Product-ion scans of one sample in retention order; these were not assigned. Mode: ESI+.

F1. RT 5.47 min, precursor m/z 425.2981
93.0401	50
105.0408	67
173.0750	59
195.0975	59
197.1139	40
209.1084	41
227.1274	56
237.1478	47
265.1415	65
283.1555	132
300.1628	61
404.2722	169
405.2738	95
422.2964	999
423.2995	881
425.3027	60

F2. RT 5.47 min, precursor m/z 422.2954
86.0683	10
95.0577	12
105.0428	20
161.1057	12
193.0874	10
195.1028	10
236.1365	12
253.1500	19
265.1458	15
301.1690	14
386.2606	21
404.2722	138
405.2730	47
407.2941	10
419.2705	22
420.2749	15
420.3091	14
422.2953	999

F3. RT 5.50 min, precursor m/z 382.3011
81.0389	43
86.0647	112
93.0405	71
95.0565	164
105.0417	999
106.0448	107
109.0747	105
121.0757	105
122.0692	88
144.0560	47
238.1538	51

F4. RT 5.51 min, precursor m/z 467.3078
86.0659	34
105.0391	21
106.0437	21
184.0531	25
236.1391	38
380.3864	16
450.2961	21
464.2863	18
465.2926	153
465.3365	32
467.3067	999

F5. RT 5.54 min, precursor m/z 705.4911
86.0664	166
87.0699	20
109.0759	25
171.0944	15
184.0539	46
269.2050	16
351.2067	24
353.2180	116
354.2272	33
375.2444	19
409.2514	104
517.3204	16
563.4981	31
611.4805	22
644.0123	41
702.4723	37
703.4732	227
705.4933	999

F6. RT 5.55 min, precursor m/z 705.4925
86.0653	81
123.0895	13
154.0665	12
176.0465	16
177.1024	11
267.1991	18
301.2081	13
319.2160	12
353.2154	48
409.2495	45
410.2513	29
587.3869	12
611.4562	17
644.0126	46
702.4704	31
703.4178	23
703.4778	108
705.4935	999

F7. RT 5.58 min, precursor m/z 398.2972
93.0400	46
95.0554	45
105.0412	999
106.0443	120
122.0700	463
135.0899	74
148.0520	48
151.0883	95
161.1109	54
163.0898	53
179.1219	97
204.1195	57
300.2185	389
301.2227	70
398.3000	50

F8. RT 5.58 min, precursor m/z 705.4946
86.0653	74
184.0519	53
301.2035	10
333.1961	16
339.2492	11
353.2170	33
357.1922	11
375.2198	14
409.2521	23
410.2464	11
420.2834	53
421.2787	18
547.3626	13
563.5015	10
611.4695	22
644.0115	20
703.4784	167
705.4944	999

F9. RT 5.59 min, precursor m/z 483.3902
86.0662	999
87.0704	85
105.0410	112
122.0686	71
176.0439	47
300.2183	62
464.3510	89
481.2912	148
481.3548	77

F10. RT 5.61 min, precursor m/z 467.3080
137.0708	45
147.0576	47
464.2849	41
465.2896	168
467.3062	999

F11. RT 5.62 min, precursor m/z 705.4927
86.0674	128
184.0541	74
317.2002	80
353.2224	83
409.2509	45
414.3009	40
611.4678	53
644.0005	50
702.4677	86
703.4798	999
705.4913	487

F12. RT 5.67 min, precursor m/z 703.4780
86.0666	53
293.1989	20
295.2170	22
299.1849	18
317.1940	21
335.2094	18
353.2215	34
354.1979	22
355.2064	25
409.2462	37
410.2473	18
411.2705	35
412.2750	32
467.3080	25
592.3987	29
644.0148	22
701.4595	88
703.4778	999

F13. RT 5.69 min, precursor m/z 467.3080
86.0657	89
95.0562	39
107.0574	51
173.0740	39
195.0954	39
197.1178	79
233.1129	38
237.1435	44
251.1305	55
253.1411	49
265.1407	52
303.2053	52
346.2116	39
391.2898	156
409.2975	54
449.2952	58
465.2925	174
467.3075	999

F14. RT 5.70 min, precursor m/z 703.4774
86.0654	50
162.0259	17
184.0563	19
267.1626	16
293.1993	17
317.1971	46
335.2103	31
336.2122	16
353.2129	24
408.2964	32
409.2416	23
412.2760	16
563.4955	16
644.0049	47
700.4274	21
701.3726	17
701.4648	113
703.4778	999

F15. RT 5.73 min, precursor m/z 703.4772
86.0668	61
109.0737	28
135.0902	30
137.0338	19
184.0522	28
249.1306	34
335.2135	23
347.1779	26
353.2181	24
407.2287	26
410.2623	19
412.2766	32
414.2945	21
563.5031	24
585.4155	72
586.4080	34
701.4634	260
703.4768	999

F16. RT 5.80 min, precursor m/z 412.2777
71.0533	99
99.0497	103
105.0418	696
106.0467	134
143.0611	48
145.0774	53
157.0783	55
172.0945	46
173.0734	84
184.0903	285
192.1150	65
296.1873	999
297.1910	232
314.1972	762
315.2028	126
394.2634	87
410.3008	59
412.2797	107

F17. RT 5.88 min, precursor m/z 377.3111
93.0396	68
107.0567	62
121.0738	52
135.0920	47
142.0535	73
149.1084	99
157.0781	999
158.0800	115
159.0940	605
160.0972	74
171.0938	80
173.1104	42
183.0961	42
197.1130	85
251.1631	75
253.1768	60
377.3104	758

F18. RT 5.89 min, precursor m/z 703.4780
86.0656	94
147.0959	28
179.1206	24
184.0523	67
191.0848	22
277.1966	33
335.2079	96
389.2204	26
407.2319	23
414.2937	54
563.4976	50
564.4996	22
594.4114	26
602.5196	31
689.4514	29
700.4622	37
701.4626	231
703.4785	999

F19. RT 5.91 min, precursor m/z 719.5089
121.0049	20
161.1077	18
184.0508	20
223.1151	19
285.2054	19
306.2643	19
367.2399	31
575.5003	148
576.5073	78
577.5110	31
578.5129	17
600.5137	24
601.3775	17
621.4062	19
623.4976	23
624.5123	17
717.4629	54
719.5095	999

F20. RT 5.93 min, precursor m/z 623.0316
125.9650	54
289.9291	44
331.9426	91
393.9623	157
413.9692	113
415.9662	104
455.9825	167
457.9759	45
475.9927	157
477.9836	313
540.0029	889
541.0014	81
558.0152	271
623.0319	999

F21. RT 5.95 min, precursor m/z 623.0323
269.9232	53
289.9295	61
290.9153	57
331.9416	136
333.9392	55
351.9508	79
393.9628	224
413.9706	165
415.9641	125
455.9838	177
457.9816	65
475.9875	225
477.9834	357
540.0042	973
541.0059	112
558.0135	248
592.4034	64
623.0325	999

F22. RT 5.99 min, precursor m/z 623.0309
289.9284	42
331.9429	74
351.9514	66
393.9623	153
395.9593	49
413.9683	101
415.9662	108
455.9824	134
457.9775	52
475.9874	173
477.9853	323
540.0038	889
541.0063	103
558.0135	274
623.0314	999

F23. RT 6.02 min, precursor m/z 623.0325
289.9296	43
325.1982	41
331.9421	113
351.9510	67
393.9630	184
413.9689	129
415.9676	102
455.9821	161
457.9773	54
475.9908	215
477.9846	302
540.0020	828
541.0068	118
558.0135	281
623.0311	999

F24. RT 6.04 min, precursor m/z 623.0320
289.9289	58
331.9424	105
351.9512	78
353.9451	48
393.9630	165
413.9695	110
415.9651	147
455.9805	144
475.9873	220
477.9831	282
540.0027	923
541.0054	84
558.0120	251
623.0322	999

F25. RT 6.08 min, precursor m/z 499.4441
72.0484	41
86.0659	999
87.0704	64
408.4126	736
409.4158	219
436.3281	68
479.4860	170
480.4918	105
496.5170	133
497.5205	75

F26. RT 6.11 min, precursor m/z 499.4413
72.0485	97
86.0651	125
107.9330	40
337.2618	51
408.4135	999
409.4167	458
410.4238	44
425.4422	64
426.4383	66
479.4890	408
480.4906	248
481.4953	44
496.5120	236
497.3670	66
497.5171	194

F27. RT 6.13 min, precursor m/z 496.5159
72.0496	51
86.0662	56
236.1338	56
408.4118	999
409.4189	436
425.4394	53
479.4915	274
480.4901	142
496.5166	315

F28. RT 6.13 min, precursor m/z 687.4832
86.0649	33
184.0542	41
300.2784	24
335.2068	114
375.2437	27
391.2365	63
392.2431	22
684.4537	42
685.4608	231
687.4809	999

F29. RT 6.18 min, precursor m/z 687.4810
282.2693	17
317.1959	14
335.2117	93
373.2303	22
391.2366	85
392.2413	21
587.3815	14
684.4499	16
685.4675	317
687.4823	999

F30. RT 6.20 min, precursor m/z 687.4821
317.1978	32
335.2084	76
336.2134	31
391.2373	60
685.4669	712
687.4832	999

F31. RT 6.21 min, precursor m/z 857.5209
283.0054	999
284.0080	71
575.4957	125
576.5062	90
597.4826	56
857.5215	243

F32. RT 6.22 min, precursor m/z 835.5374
239.2198	104
263.2209	55
313.2644	53
575.5023	999
576.5032	374
577.5098	62

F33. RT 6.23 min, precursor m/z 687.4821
317.1977	44
335.2068	79
391.2358	71
685.4664	939
687.4818	999

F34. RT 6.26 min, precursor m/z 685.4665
109.0760	11
175.1282	11
317.1924	55
318.2019	23
335.2059	34
337.2592	14
373.2370	24
391.2339	45
546.3625	12
571.3574	18
622.0312	24
651.4385	18
683.4355	59
685.4645	999

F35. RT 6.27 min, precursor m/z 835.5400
263.2197	42
575.5012	999
576.5065	544
577.5056	177

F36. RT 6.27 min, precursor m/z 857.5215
283.0047	999
284.0077	98
575.5009	167
576.5104	62
598.4872	64
857.5262	235

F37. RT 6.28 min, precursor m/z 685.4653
184.0544	16
317.1969	54
318.1973	16
333.1897	25
335.2079	75
336.2072	17
373.2274	35
389.2160	12
391.2356	22
559.3580	13
587.3810	15
622.0416	13
683.4373	39
685.4681	999

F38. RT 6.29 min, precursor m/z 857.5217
283.0049	999
284.0072	41
575.5025	134
576.5027	107
597.4845	85
857.5164	211

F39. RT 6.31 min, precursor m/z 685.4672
86.0642	32
109.0751	17
184.0535	27
269.1604	17
317.1945	33
333.1942	34
335.2058	23
337.2646	32
353.2220	39
373.2249	25
389.2232	24
391.2376	31
392.2323	18
409.2481	34
545.3502	21
622.0217	19
683.4333	82
685.4657	999

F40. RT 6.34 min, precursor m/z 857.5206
283.0051	999
284.0082	112
575.5023	196
576.5064	93
597.4852	60
601.5201	86
857.5231	207

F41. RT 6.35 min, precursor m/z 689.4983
277.2047	19
335.2052	22
353.2133	31
354.2206	21
385.1737	20
409.2473	47
686.4703	168
687.4755	152
689.4974	999

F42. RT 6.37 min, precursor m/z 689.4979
83.0567	34
86.0604	35
176.0435	58
184.0522	39
244.9153	41
409.2433	46
412.2993	35
595.4659	36
686.4722	162
686.5085	111
687.3994	44
687.4792	337
689.4954	999

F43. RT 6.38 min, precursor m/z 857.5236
283.0050	999
284.0099	70
575.5009	181
576.5065	47
597.4835	66
601.5215	58
800.4835	41
857.5203	222

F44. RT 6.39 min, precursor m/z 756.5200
95.0546	58
109.0726	84
149.1087	114
161.1090	72
184.0521	65
243.1929	59
261.2065	59
263.2237	71
317.2357	67
575.5024	228
576.5085	73
597.4893	999
598.4875	508
599.4929	150
600.5059	84
601.5175	74
615.5307	140
616.5349	78

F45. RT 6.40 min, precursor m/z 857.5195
283.0048	999
284.0093	106
575.5010	185
576.5086	106
597.4895	47
601.5185	66
857.5231	233

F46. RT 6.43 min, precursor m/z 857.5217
283.0056	999
284.0069	108
575.5040	199
576.5051	93
597.4875	40
601.5215	58
857.5187	270

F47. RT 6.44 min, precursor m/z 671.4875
123.0931	10
163.1272	9
209.0574	8
232.1916	9
239.2144	8
301.1987	33
301.2513	9
317.1938	10
319.2139	82
320.2156	37
329.2839	13
335.2501	18
375.2393	73
376.2401	20
575.5004	14
668.4675	11
669.4702	68
671.4868	999

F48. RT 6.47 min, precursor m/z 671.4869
123.0892	8
124.0607	9
137.1063	13
149.1079	10
176.0472	17
301.1992	12
317.1970	9
319.2161	37
320.2178	12
329.2838	15
336.2468	13
375.2423	48
376.2420	20
437.1807	12
575.5059	14
668.4565	10
669.4665	25
671.4868	999

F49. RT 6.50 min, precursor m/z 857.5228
283.0051	999
284.0080	49
575.5030	138
576.5018	96
597.4836	103
601.5233	105
857.5227	337

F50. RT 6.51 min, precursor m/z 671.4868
317.1980	95
318.1982	47
373.2260	80
669.4723	999
671.4807	315

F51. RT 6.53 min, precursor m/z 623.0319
125.9659	43
289.9293	56
291.9270	47
309.9427	41
331.9418	110
351.9510	56
373.9530	43
393.9632	204
413.9695	121
415.9666	131
455.9801	159
457.9785	56
475.9888	186
477.9862	314
540.0031	928
541.0062	90
558.0138	248
623.0317	999

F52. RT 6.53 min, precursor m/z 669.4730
86.0672	16
277.2034	6
301.2052	9
317.1948	96
318.2006	23
319.2091	18
339.1871	7
373.2262	72
374.2310	12
375.2392	19
376.2397	6
575.5071	9
622.0354	6
651.4497	7
666.5035	30
667.4424	8
667.4996	11
669.4706	999

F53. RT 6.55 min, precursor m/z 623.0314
125.9647	48
269.9240	46
289.9290	72
329.9481	54
331.9427	93
351.9506	65
353.9475	47
393.9613	226
413.9688	112
415.9648	109
455.9804	159
475.9887	210
477.9842	408
478.9877	45
540.0038	977
541.0038	85
558.0135	297
623.0320	999

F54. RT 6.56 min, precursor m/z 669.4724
176.0446	25
317.1975	111
373.2280	73
375.2432	36
435.2238	22
575.5078	32
622.0218	30
637.4218	22
666.5021	124
667.4744	56
669.4711	999

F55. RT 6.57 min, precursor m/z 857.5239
184.0538	67
283.0048	999
284.0075	43
575.5042	150
576.4983	77
597.4911	61
598.4874	53
601.5099	105
857.5197	204

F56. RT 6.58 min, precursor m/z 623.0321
289.9301	70
290.9128	48
311.9335	48
331.9444	138
333.9373	52
351.9513	86
353.9459	66
393.9626	233
413.9683	166
415.9662	138
455.9819	221
457.9757	57
475.9886	237
477.9851	346
540.0023	967
541.0039	122
558.0134	328
623.0316	999

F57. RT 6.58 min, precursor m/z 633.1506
109.0715	21
123.0551	14
135.0910	17
147.0587	16
155.0842	12
159.0917	19
225.0355	15
277.2036	19
278.2090	35
295.2194	17
337.2598	31
357.0536	24
357.1934	13
460.3307	14
613.4717	17
630.4804	18
633.1498	999

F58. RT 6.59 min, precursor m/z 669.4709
317.1974	174
373.2295	96
374.2313	60
667.4554	999
669.4696	855

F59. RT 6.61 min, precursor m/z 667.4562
179.1219	9
278.2039	7
317.1979	140
318.2000	35
319.2108	6
373.2253	110
374.2304	30
375.2414	7
622.0285	8
664.4374	9
664.4761	8
664.9442	6
665.5012	8
667.4565	999

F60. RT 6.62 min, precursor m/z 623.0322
269.9218	42
289.9291	60
331.9433	94
351.9475	58
353.9466	49
393.9601	151
395.9554	45
413.9737	96
415.9652	138
455.9799	104
457.9794	66
475.9897	209
477.9855	299
478.9809	42
540.0021	894
541.0109	82
558.0128	255
623.0327	999

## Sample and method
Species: Leratiomyces ceres
Acquired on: impact HD
Study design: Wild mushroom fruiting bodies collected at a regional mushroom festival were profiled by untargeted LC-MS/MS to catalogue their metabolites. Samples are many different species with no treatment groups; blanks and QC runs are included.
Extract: methanol
Setting: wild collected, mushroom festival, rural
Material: mushroom fruiting body tissue
Title: Mount Pisgah Mushrooms 2019 Samples
